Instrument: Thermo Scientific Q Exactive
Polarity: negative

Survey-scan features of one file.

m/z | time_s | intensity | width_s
91.030 | 1060 | 2.0e5 | 2
107.025 | 1060 | 1.2e5 | 3
98.974 | 1061 | 2.8e5 | 9
148.063 | 1061 | 1.2e5 | 8
180.977 | 1062 | 1.4e5 | 22
85.999 | 1062 | 6.2e5 | 23
92.975 | 1062 | 3.7e5 | 3
96.938 | 1062 | 2.1e5 | 3
94.972 | 1062 | 1.7e5 | 27
158.944 | 1062 | 1.3e5 | 23
194.906 | 1063 | 2.0e5 | 25
118.952 | 1063 | 1.9e5 | 26
97.000 | 1063 | 2.3e5 | 8
134.973 | 1064 | 4.1e5 | 13
91.030 | 1064 | 2.0e5 | 2
214.939 | 1064 | 1.9e5 | 25
306.076 | 1064 | 1.6e5 | 23
98.975 | 1064 | 1.5e5 | 1
121.039 | 1064 | 1.2e5 | 27
135.051 | 1064 | 4.3e5 | 29
94.030 | 1064 | 1.3e5 | 26
178.963 | 1064 | 1.6e5 | 16
76.970 | 1065 | 2.9e5 | 5
92.975 | 1065 | 3.9e5 | 4
138.020 | 1066 | 2.3e5 | 28
136.962 | 1066 | 1.6e5 | 26
76.970 | 1066 | 2.8e5 | 1
91.030 | 1067 | 1.9e5 | 4
92.975 | 1068 | 4.1e5 | 13
129.056 | 1068 | 3.3e5 | 21
157.005 | 1068 | 1.3e5 | 21
115.007 | 1068 | 1.2e5 | 26
157.123 | 1068 | 5.4e5 | 35
122.025 | 1068 | 1.4e5 | 15
140.961 | 1069 | 5.1e5 | 2
76.970 | 1069 | 3.3e5 | 5
101.061 | 1069 | 4.1e5 | 5
95.980 | 1069 | 3.7e5 | 19
96.939 | 1069 | 2.5e5 | 3
98.974 | 1070 | 2.7e5 | 14
156.001 | 1071 | 4.8e5 | 29
95.980 | 1071 | 3.7e5 | 3
227.201 | 1071 | 1.2e5 | 22
141.072 | 1071 | 7.7e5 | 4
87.009 | 1071 | 3.2e5 | 11
129.056 | 1071 | 2.8e5 | 2
97.000 | 1072 | 2.6e5 | 2
140.966 | 1072 | 1.2e5 | 1
270.003 | 1073 | 2.8e5 | 24
140.963 | 1073 | 8.1e5 | 6
156.005 | 1073 | 2.0e5 | 27
135.045 | 1073 | 2.1e5 | 30
115.076 | 1074 | 3.7e5 | 10
87.045 | 1074 | 2.6e5 | 27
129.056 | 1074 | 3.3e5 | 3
96.939 | 1074 | 2.7e5 | 5
91.030 | 1074 | 2.0e5 | 8
123.989 | 1074 | 1.2e5 | 14
134.973 | 1074 | 3.3e5 | 3
96.977 | 1074 | 2.6e5 | 26
216.928 | 1075 | 5.7e5 | 26
143.108 | 1075 | 4.0e5 | 30
76.970 | 1075 | 3.3e5 | 6
117.019 | 1075 | 1.9e5 | 25
267.094 | 1075 | 1.3e5 | 8
101.061 | 1075 | 3.8e5 | 8
129.056 | 1075 | 2.9e5 | 1
122.033 | 1075 | 1.6e5 | 27
95.980 | 1076 | 4.2e5 | 5
133.014 | 1076 | 3.0e5 | 17
505.988 | 1076 | 1.3e5 | 20
141.070 | 1076 | 6.8e5 | 3
88.004 | 1076 | 1.3e5 | 26
194.946 | 1077 | 7.1e5 | 28
140.964 | 1077 | 5.5e5 | 2
141.072 | 1077 | 5.2e5 | 2
185.090 | 1077 | 3.6e5 | 6
265.057 | 1077 | 2.4e5 | 7
159.015 | 1077 | 1.8e5 | 22
112.986 | 1077 | 8.5e5 | 23
174.947 | 1077 | 5.7e5 | 20
87.045 | 1077 | 2.2e5 | 2
176.936 | 1077 | 2.2e5 | 16
229.080 | 1077 | 2.0e5 | 7
151.061 | 1077 | 1.9e5 | 29
243.075 | 1077 | 1.5e5 | 5
120.038 | 1077 | 8.1e5 | 33
148.063 | 1077 | 1.3e5 | 11
121.031 | 1078 | 9.1e5 | 29
103.040 | 1078 | 3.4e5 | 29
120.035 | 1078 | 3.1e5 | 11
129.031 | 1078 | 1.5e5 | 1
163.062 | 1078 | 1.3e5 | 3
